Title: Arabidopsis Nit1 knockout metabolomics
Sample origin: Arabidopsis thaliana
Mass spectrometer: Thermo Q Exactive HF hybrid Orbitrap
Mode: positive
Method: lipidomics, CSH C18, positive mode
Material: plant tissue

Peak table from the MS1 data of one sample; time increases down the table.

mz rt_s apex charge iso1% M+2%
758.5710 298 2.5e9 1 47 12
189.6392 298 2.7e7 2 12 -
189.6447 298 1.7e7 - - -
189.8897 298 1.2e7 - - -
189.8953 298 7.9e6 - - -
934.6474 299 1.1e8 1 57 18
717.5915 299 9.7e6 - - -
337.2741 299 6.4e6 1 27 -
630.5098 299 1.6e7 1 41 11
313.2741 299 1.0e7 - - -
939.6028 301 9.7e6 1 52 19
788.5447 301 6.4e6 1 46 16
690.5082 301 6.0e6 - - -
728.5241 301 7.9e6 1 42 13
784.5865 302 5.6e8 1 50 13
775.5345 302 3.3e7 1 46 14
196.1430 302 6.0e6 2 14 -
806.5683 302 5.8e6 1 57 -
770.5792 302 2.0e8 1 48 14
591.4992 302 2.6e7 1 39 9
874.6182 302 9.3e6 1 54 16
796.5945 304 1.8e8 1 52 16
413.3783 304 4.3e7 1 31 5
801.5496 304 4.3e7 1 49 -
149.0236 304 2.4e7 - - -
617.5147 304 2.3e7 1 42 9
925.5334 304 5.8e6 1 73 40
803.5562 306 6.2e6 - - -
744.5548 306 7.3e6 1 48 -
738.5056 306 5.9e6 1 44 11
810.6018 307 4.2e7 1 50 14
746.5706 307 1.3e7 1 43 12
716.5241 309 5.6e8 1 44 11
732.5546 309 6.8e6 1 48 12
179.1275 309 6.0e6 - - -
730.5391 309 5.8e6 1 43 -
784.5867 309 6.7e8 1 49 13
196.1430 309 6.8e6 2 13 -
960.6633 311 5.4e7 1 57 19
840.5876 311 6.5e6 1 40 15
742.5396 312 6.7e7 1 48 12
822.6104 312 6.0e6 1 50 15
814.5606 312 5.8e6 1 56 17
965.6187 312 2.0e7 1 52 18
445.3682 312 9.2e6 1 37 6
919.5589 312 6.0e6 1 53 22
431.3856 312 6.0e6 1 27 -
149.0236 313 2.4e7 - - -
430.3807 314 1.9e7 - - -
429.3733 314 9.4e6 - - -
907.5240 317 2.9e8 1 74 41
772.5863 317 6.9e7 1 47 14
149.0236 317 2.5e7 1 9 -
577.5199 317 1.8e7 1 42 8
766.5606 317 1.2e7 1 45 -
391.2849 317 7.8e6 1 27 -
771.5167 317 6.5e6 1 43 -
768.5554 317 1.4e7 1 49 16
929.5050 317 1.2e7 1 83 36
716.5237 317 6.0e6 1 45 12
397.3835 318 2.2e7 1 30 5
392.7785 318 1.0e7 2 47 -
784.5498 318 1.4e7 1 51 14
812.6178 318 8.2e6 1 56 19
742.5399 319 2.0e8 1 47 12
798.6022 319 2.4e7 1 51 15
764.5215 319 8.5e6 1 46 12
680.5991 319 6.4e6 1 50 14
789.5502 320 6.1e6 1 48 13
784.5908 320 6.1e6 1 47 -
734.5711 321 2.0e7 1 45 12
149.0236 322 2.2e7 - - -
915.6029 323 2.1e7 1 53 16
910.6477 323 1.9e7 1 55 17
637.4810 324 1.4e7 1 43 11
611.5560 324 1.1e7 1 49 14
632.5258 324 7.5e7 1 43 9
629.5667 324 7.6e6 1 56 12
782.5680 325 7.3e6 1 50 -
941.6186 326 8.1e6 1 53 16
784.5485 326 8.0e6 1 46 14
760.5866 326 4.7e8 1 47 12
579.5355 326 3.3e7 1 41 9
936.6631 326 2.7e7 1 54 18
768.5758 326 2.1e7 1 45 13
730.5393 326 7.3e6 1 48 14
751.5498 326 6.6e6 1 44 14
772.5942 327 9.5e7 1 47 13
313.2740 327 8.7e6 1 20 -
777.5497 329 2.8e7 1 48 14
149.0236 331 2.2e7 - - -
907.5238 332 7.2e7 1 73 40
798.6101 332 1.3e7 1 51 -
803.5658 332 9.4e6 1 49 13
494.5667 332 7.6e6 1 37 6
786.6026 335 5.5e8 1 50 13
808.5838 335 2.0e7 1 47 -
962.6790 336 8.0e6 1 51 17
812.6178 337 1.4e7 1 53 18
718.5395 337 1.3e7 1 48 12
967.6343 337 6.3e6 1 56 19
803.5658 339 1.6e7 1 48 13
798.6102 339 8.7e6 1 50 14
789.6170 343 6.9e6 1 56 18
749.6244 344 1.5e7 1 58 17
784.6618 345 3.2e7 1 60 18
766.5372 345 6.1e6 1 45 11
744.5556 346 6.1e7 1 46 12
774.6023 346 7.5e6 1 46 14
812.6182 347 1.4e7 1 56 19
149.0236 349 2.5e7 - - -
613.4810 350 6.9e7 1 40 9
636.5572 350 1.4e7 1 43 10
608.5261 351 1.9e8 1 43 10
784.6615 351 1.0e7 1 59 17
591.4993 351 9.3e6 1 39 9
749.6246 351 8.1e6 1 55 18
634.5415 352 2.5e7 1 46 -
639.4969 352 8.4e6 1 45 -
750.5596 352 5.9e7 1 51 14
764.5752 352 2.1e7 1 54 15
552.5359 353 1.8e7 1 37 7
534.5252 353 5.9e6 1 41 8
663.4549 354 1.6e8 1 47 12
680.4815 354 7.6e7 1 46 12
708.5133 354 2.7e7 1 48 14
685.4368 354 9.5e6 1 46 12
149.0236 356 2.3e7 - - -
779.5655 357 4.3e7 1 48 13
774.6104 357 3.3e7 1 49 13
149.0236 359 2.5e7 - - -
186.0584 359 1.2e7 - - -
550.6295 360 1.2e7 1 42 10
749.6244 360 9.9e6 1 59 16
943.6344 361 9.1e6 1 56 18
864.6549 364 1.2e7 - - -
784.6616 364 1.4e7 1 58 16
149.0236 365 2.2e7 - - -
788.6177 365 3.7e7 1 52 -
816.6572 365 2.2e7 1 51 16
838.6393 365 8.1e6 1 47 16
865.6583 365 6.4e6 1 29 6
885.5543 368 4.3e7 1 64 23
842.6730 368 3.3e7 1 53 16
893.5441 371 8.0e8 1 72 40
892.5370 371 8.2e7 - - -
223.3818 371 8.2e6 2 42 -
223.6323 371 6.2e6 2 17 -
768.5783 373 1.5e7 1 49 15
748.6611 374 8.5e6 1 65 18
814.6332 375 6.8e6 1 44 17
844.6076 375 6.7e6 1 56 11
749.6238 376 7.5e6 1 57 16
679.6189 376 4.8e7 1 56 16
697.6294 376 2.9e7 1 57 16
149.0235 376 2.3e7 - - -
732.6666 376 1.8e7 1 57 15
760.6986 376 6.7e6 1 60 20
885.5538 378 2.3e7 1 63 22
784.6613 378 2.2e7 1 56 16
610.5414 379 1.2e8 1 41 10
638.5730 379 7.5e6 1 47 10
615.4965 380 3.8e7 1 44 9
737.6221 380 1.4e7 1 59 -
149.0236 382 2.7e7 - - -
149.0236 384 2.5e7 - - -
772.5863 385 7.6e6 1 53 12
442.4049 385 1.1e7 1 35 6
580.5461 387 2.8e7 1 47 10
149.0235 387 2.7e7 - - -
545.5091 387 8.5e6 1 44 10
915.5256 387 7.6e6 1 74 37
870.6233 387 7.0e6 1 43 17
893.5442 388 1.8e8 1 75 40
892.5361 388 1.1e7 - - -
149.0236 390 3.1e7 - - -
636.5573 390 1.9e7 1 43 11
679.6192 394 1.2e7 1 68 21
737.6223 394 6.7e6 1 54 19
149.0236 396 2.6e7 - - -
545.5092 397 1.5e7 1 43 9
149.0236 399 3.0e7 - - -
789.6169 401 2.8e7 1 58 18
784.6618 402 9.0e7 1 60 18
749.6246 402 7.2e7 1 56 16
679.6191 402 1.2e7 1 59 -
812.6937 402 9.1e6 1 60 19
767.6346 402 7.7e6 1 62 17
870.7044 403 6.9e6 1 52 18
548.5047 404 9.7e7 1 39 8
844.6888 404 4.8e7 1 53 16
576.5363 404 7.4e6 1 43 9
475.4150 404 7.1e6 1 33 6
866.6705 405 2.0e7 1 54 18
682.6357 405 7.6e6 1 46 12
149.0236 409 3.2e7 1 9 -
758.2232 410 1.3e8 1 74 59
872.6381 411 6.6e6 1 54 16
732.6668 414 6.0e6 1 54 16
149.0236 415 2.7e7 - - -
149.0236 417 2.8e7 1 9 -
638.5730 419 9.6e6 1 45 11
643.5283 419 8.5e6 1 45 11
149.0236 422 2.7e7 - - -
816.7244 423 9.0e6 1 58 17
800.6177 423 1.2e7 1 47 13
149.0236 426 2.6e7 - - -
784.6611 426 9.2e6 1 61 17
798.6410 427 7.2e6 1 53 14
747.6815 429 1.7e7 - - -
765.6920 430 1.2e7 1 60 17
748.6846 430 1.0e7 1 28 5
805.6847 430 9.9e6 1 62 19
800.7293 430 8.7e6 1 64 20
149.0236 430 3.2e7 - - -
470.4363 431 1.1e7 1 37 5
787.6010 432 7.8e6 1 59 -
747.6089 433 1.9e7 1 59 16
782.6456 433 2.4e7 1 60 -
217.8897 435 1.3e7 2 20 -
218.1402 435 7.8e6 - - -
871.5749 435 1.2e9 1 63 20
826.6335 435 1.2e7 1 49 13
217.8965 435 7.6e6 2 20 -
893.5558 437 1.2e7 1 61 21
682.6355 437 8.8e6 1 53 16
149.0235 440 2.7e7 - - -
747.6090 442 1.4e7 1 58 18
787.6013 442 6.9e6 1 57 18
894.7012 444 6.8e6 1 53 20
832.2426 444 7.4e8 1 82 69
872.7183 444 3.8e7 1 54 18
854.6879 444 3.7e7 1 60 19
814.6723 444 1.2e7 1 70 20
208.0568 444 7.8e6 1 10 -
208.3068 444 6.2e6 2 42 -
871.5747 446 4.9e8 1 63 20
893.5564 446 1.4e7 1 62 22
614.5734 446 4.1e7 1 34 8
613.5716 446 2.5e7 - - -
579.5354 446 2.1e7 1 41 10
630.5982 446 1.2e7 1 53 12
619.5281 446 1.1e7 1 36 13
648.6089 447 2.3e8 1 50 12
784.6586 448 8.8e6 1 51 16
149.0236 450 3.7e7 1 8 -
782.6458 450 2.2e7 1 59 -
620.5775 452 5.9e6 1 48 12
666.6408 454 7.4e6 1 46 11
301.1415 457 6.1e6 1 18 2
822.6232 460 7.4e6 1 60 20
768.6668 461 3.2e8 1 58 17
828.6491 461 4.3e7 1 52 16
751.6399 461 1.4e7 1 67 21
732.6668 461 1.3e7 1 53 16
773.6213 462 2.2e7 1 61 17
149.0236 463 3.0e7 - - -
648.6090 463 1.5e8 1 51 13
613.5716 463 1.4e7 1 49 11
630.5982 463 6.9e6 1 49 11
653.5641 464 7.2e6 1 49 10
149.0236 465 2.9e7 - - -
856.7041 472 1.8e7 1 60 20
668.6563 472 7.6e6 1 49 13
861.6592 472 6.1e6 1 60 16
906.2617 476 6.6e8 1 88 79
226.5611 476 6.6e6 1 13 -
226.8110 476 5.9e6 - - -
301.1414 479 7.4e6 1 22 -
149.0236 480 3.4e7 - - -
536.5775 482 7.8e6 1 38 7
642.6044 485 1.4e8 1 43 10
607.5669 485 9.0e7 1 43 10
647.5595 485 4.1e7 1 43 10
814.6724 485 2.0e7 1 63 21
341.3055 485 1.2e7 1 27 3
625.5777 485 6.3e6 1 43 11
818.6884 485 6.2e6 1 56 16
149.0236 487 3.6e7 - - -
149.0236 489 3.1e7 - - -
301.1415 489 6.7e6 1 18 3
149.0236 492 3.5e7 - - -
694.6723 492 7.2e6 1 48 12
688.6404 494 1.8e7 1 54 15
832.7039 497 4.5e7 1 61 17
397.3834 497 2.1e7 1 33 5
856.6801 497 9.2e6 1 56 8
695.6138 497 8.4e6 1 52 16
537.4452 498 6.9e7 1 38 8
536.4383 498 4.0e7 - - -
581.4359 498 9.5e6 1 43 12
837.6590 498 9.4e6 1 55 15
716.6721 500 1.3e9 1 56 16
179.1697 500 9.2e6 2 14 -
179.4152 500 7.6e6 - - -
341.3208 500 6.8e6 1 32 -
327.3050 500 6.0e6 - - -
149.1327 500 5.8e6 - - -
698.6613 500 5.2e7 1 54 14
409.3836 500 6.7e6 1 30 -
681.6346 500 1.3e8 1 53 14
179.1645 500 1.4e7 2 16 -
477.4461 500 7.8e6 1 32 6
721.6263 501 9.6e7 1 57 16
850.6184 501 1.3e7 1 62 29
149.0236 504 2.4e7 - - -
980.2806 505 5.8e8 1 97 91
245.0656 505 6.4e6 - - -
245.3155 505 6.0e6 - - -
245.5651 505 5.8e6 2 29 -
714.6561 507 1.0e7 1 50 -
941.6529 508 6.3e6 - - -
864.6341 508 1.4e8 1 64 23
886.6155 508 1.9e7 1 65 24
890.7248 511 1.6e7 1 65 19
812.6566 511 1.3e7 1 64 18
149.0236 511 3.0e7 - - -
718.6875 513 6.3e6 1 56 13
149.0236 517 3.9e7 - - -
301.1415 517 7.3e6 1 16 2
716.6721 520 1.2e7 1 55 -
768.6670 522 1.3e8 1 59 17
751.6398 522 1.9e7 1 59 16
773.6216 522 1.8e7 1 57 16
654.6561 525 4.2e7 1 52 12
149.0236 525 3.6e7 - - -
619.6187 525 1.0e7 1 51 13
659.6114 526 2.3e7 1 48 12
1054.2998 531 5.5e8 1 102 99
263.8199 531 6.0e6 - - -
264.0694 531 5.8e6 - - -
892.7407 535 3.3e7 1 61 20
897.6959 535 1.1e7 1 61 21
149.0236 536 3.6e7 - - -
301.1414 540 9.7e6 1 17 -
149.0236 542 3.9e7 - - -
149.0236 544 3.4e7 - - -
789.6888 547 6.6e7 1 61 19
751.7037 547 1.4e7 1 21 -
784.7348 548 8.4e8 1 61 19
749.6969 548 7.2e7 1 61 -
766.7237 548 2.9e7 1 57 -
196.1800 548 8.7e6 2 17 -
994.3317 550 7.3e6 1 94 83
149.0236 552 3.3e7 - - -
301.1414 554 8.0e6 1 16 -
1128.3185 555 4.9e8 1 110 -
125.4772 555 1.9e7 3 13 -
125.5881 555 1.9e7 3 16 -
125.3661 555 1.7e7 3 29 -
125.6991 555 1.3e7 - - -
125.5911 555 7.6e6 3 13 -
125.4802 555 7.6e6 3 31 -
125.8101 555 6.8e6 - - -
125.3690 555 6.6e6 - - -
282.5737 555 6.0e6 2 38 -
282.3241 555 5.8e6 - - -
149.0235 556 2.7e7 - - -
766.6511 557 6.5e8 1 59 17
771.6056 557 3.7e7 1 58 17
749.6242 557 1.9e7 1 62 23
191.6592 557 6.5e6 2 17 -
894.7561 559 2.6e7 1 63 22
868.7405 559 8.0e6 1 63 23
149.0236 559 3.2e7 - - -
149.0236 560 3.9e7 1 10 -
301.1416 567 1.1e7 1 18 -
149.0236 570 4.0e7 1 9 1
727.6742 573 9.2e6 1 55 16
722.7190 573 6.3e7 1 57 16
687.6818 573 9.8e6 1 54 15
1068.3509 573 8.0e6 1 104 100
301.1414 580 8.2e6 1 18 2
149.0236 582 3.5e7 1 9 -
896.7718 582 7.9e6 1 57 20
870.7562 582 7.0e6 1 63 20
149.0236 587 3.8e7 1 9 -
149.0235 588 4.4e7 1 8 -
852.7970 591 6.2e7 1 69 23
149.0235 592 4.3e7 1 8 -
395.3677 593 3.4e7 1 32 5
695.5749 593 2.0e7 1 53 14
690.6198 594 5.3e7 1 53 15
409.3834 595 6.2e7 1 34 5
1142.3693 595 7.5e6 1 109 -
704.6353 595 6.2e7 1 50 14
709.5906 597 2.4e7 1 52 14
301.1415 601 9.6e6 1 18 2
149.0236 601 4.2e7 - - -
149.0236 604 4.8e7 - - -
834.7139 604 2.4e7 1 65 20
709.5909 604 1.5e7 1 55 14
872.7717 604 9.3e6 - - -
898.7873 604 6.6e6 1 62 20
704.6355 604 3.2e7 1 53 15
409.3835 604 3.2e7 1 31 5
423.3991 606 1.1e8 1 34 6
718.6514 606 9.2e7 1 55 14
678.6199 606 4.5e7 1 50 13
383.3678 606 3.5e7 1 28 5
